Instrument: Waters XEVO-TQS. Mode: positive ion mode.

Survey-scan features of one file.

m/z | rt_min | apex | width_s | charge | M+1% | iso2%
427.897 | 11.48 | 7.5e5 | 35 | - | - | -
427.833 | 11.48 | 7.4e5 | 28 | - | - | -
149.868 | 11.48 | 6.3e5 | 41 | - | - | -
796.975 | 11.48 | 4.3e5 | 25 | - | - | -
278.933 | 11.53 | 8.6e5 | 28 | - | - | -
797.423 | 11.53 | 7.1e5 | 57 | - | - | -
124.323 | 11.53 | 6.1e5 | 28 | - | - | -
117.601 | 11.58 | 2.1e6 | 13 | - | - | -
303.708 | 11.58 | 1.7e6 | 28 | - | - | -
360.810 | 11.58 | 9.9e5 | 16 | - | - | -
124.131 | 11.58 | 9.3e5 | 63 | - | - | -
279.061 | 11.58 | 8.9e5 | 47 | - | - | -
507.848 | 11.58 | 8.7e5 | 32 | - | - | -
507.336 | 11.58 | 8.6e5 | 25 | - | - | -
179.318 | 11.58 | 5.6e5 | 44 | - | - | -
161.649 | 11.64 | 1.0e6 | 25 | - | - | -
667.296 | 11.64 | 8.8e5 | 54 | - | - | -
560.785 | 11.64 | 7.7e5 | 25 | - | - | -
797.615 | 11.64 | 5.8e5 | 32 | - | - | -
145.003 | 11.69 | 8.8e5 | 25 | - | - | -
334.115 | 11.69 | 7.8e5 | 60 | - | - | -
394.802 | 11.69 | 5.9e5 | 28 | - | - | -
507.400 | 11.74 | 9.5e5 | 22 | - | - | -
118.497 | 11.74 | 8.8e5 | 41 | - | - | -
305.436 | 11.74 | 7.3e5 | 54 | - | - | -
334.307 | 11.80 | 1.0e6 | 22 | - | - | -
667.104 | 11.85 | 5.7e5 | 28 | - | - | -
140.329 | 11.90 | 1.0e6 | 38 | - | - | -
563.858 | 11.95 | 1.1e6 | 47 | - | - | -
279.189 | 11.95 | 7.2e5 | 28 | - | - | -
305.628 | 11.95 | 7.1e5 | 22 | - | - | -
305.564 | 11.95 | 7.0e5 | 63 | - | - | -
394.674 | 11.95 | 6.2e5 | 25 | - | - | -
162.225 | 12.01 | 1.0e6 | 66 | - | - | -
394.994 | 12.01 | 9.4e5 | 54 | - | - | -
563.922 | 12.01 | 6.5e5 | 41 | - | - | -
149.804 | 12.01 | 4.7e5 | 41 | - | - | -
520.331 | 12.06 | 9.2e5 | 19 | - | - | -
333.923 | 12.06 | 8.6e5 | 41 | - | - | -
360.746 | 12.11 | 1.3e6 | 41 | - | - | -
476.355 | 12.11 | 1.0e6 | 28 | - | - | -
139.945 | 12.11 | 1.0e6 | 22 | - | - | -
178.742 | 12.16 | 9.8e5 | 25 | - | - | -
716.134 | 12.16 | 6.6e5 | 19 | - | - | -
161.713 | 12.22 | 8.6e5 | 19 | - | - | -
150.060 | 12.22 | 7.7e5 | 41 | - | - | -
564.370 | 12.22 | 7.6e5 | 32 | - | - | -
139.625 | 12.27 | 9.3e5 | 28 | - | - | -
563.794 | 12.27 | 8.5e5 | 32 | - | - | -
797.295 | 12.27 | 6.2e5 | 35 | - | - | -
337.188 | 12.27 | 5.4e5 | 32 | - | - | -
361.130 | 12.32 | 8.9e5 | 130 | - | - | -
520.394 | 12.32 | 8.5e5 | 57 | - | - | -
823.281 | 12.32 | 8.0e5 | 25 | - | - | -
145.067 | 12.32 | 6.7e5 | 22 | - | - | -
149.868 | 12.32 | 6.4e5 | 44 | - | - | -
180.727 | 12.38 | 1.4e6 | 63 | - | - | -
118.881 | 12.38 | 1.2e6 | 19 | - | - | -
304.860 | 12.38 | 1.1e6 | 73 | - | - | -
180.919 | 12.38 | 1.0e6 | 76 | - | - | -
508.104 | 12.38 | 9.1e5 | 101 | - | - | -
140.265 | 12.38 | 8.7e5 | 25 | - | - | -
162.161 | 12.38 | 8.2e5 | 22 | - | - | -
361.450 | 12.38 | 8.0e5 | 92 | - | - | -
797.231 | 12.38 | 7.9e5 | 22 | - | - | -
520.010 | 12.38 | 5.9e5 | 25 | - | - | -
144.875 | 12.43 | 7.9e5 | 38 | - | - | -
361.386 | 12.43 | 7.7e5 | 19 | - | - | -
427.961 | 12.43 | 5.8e5 | 19 | - | - | -
305.308 | 12.48 | 1.4e6 | 41 | - | - | -
394.930 | 12.48 | 9.5e5 | 44 | - | - | -
427.577 | 12.48 | 7.2e5 | 66 | - | - | -
179.062 | 12.48 | 5.8e5 | 51 | - | - | -
123.747 | 12.53 | 6.1e5 | 19 | - | - | -
388.144 | 12.59 | 1.0e6 | 54 | - | - | -
394.866 | 12.59 | 9.1e5 | 76 | - | - | -
427.769 | 12.59 | 8.1e5 | 89 | - | - | -
361.194 | 12.64 | 9.7e5 | 44 | - | - | -
333.859 | 12.64 | 8.4e5 | 13 | - | - | -
123.939 | 12.64 | 7.8e5 | 25 | - | - | -
564.242 | 12.64 | 5.8e5 | 28 | - | - | -
850.036 | 12.64 | 5.0e5 | 28 | - | - | -
507.464 | 12.69 | 8.7e5 | 111 | - | - | -
361.002 | 12.74 | 1.2e6 | 95 | - | - | -
563.922 | 12.74 | 9.4e5 | 28 | - | - | -
144.747 | 12.74 | 7.8e5 | 28 | - | - | -
756.011 | 12.74 | 6.5e5 | 25 | - | - | -
519.690 | 12.74 | 6.4e5 | 35 | - | - | -
507.720 | 12.80 | 9.4e5 | 57 | - | - | -
519.818 | 12.80 | 5.9e5 | 44 | - | - | -
508.168 | 12.85 | 1.3e6 | 19 | - | - | -
305.500 | 12.85 | 1.1e6 | 44 | - | - | -
178.806 | 12.85 | 8.5e5 | 66 | - | - | -
180.983 | 12.90 | 1.1e6 | 28 | - | - | -
361.514 | 12.90 | 8.2e5 | 98 | - | - | -
180.791 | 12.90 | 6.8e5 | 22 | - | - | -
304.796 | 12.96 | 1.5e6 | 28 | - | - | -
507.976 | 12.96 | 1.2e6 | 89 | - | - | -
361.386 | 12.96 | 8.7e5 | 35 | - | - | -
797.167 | 12.96 | 7.7e5 | 47 | - | - | -
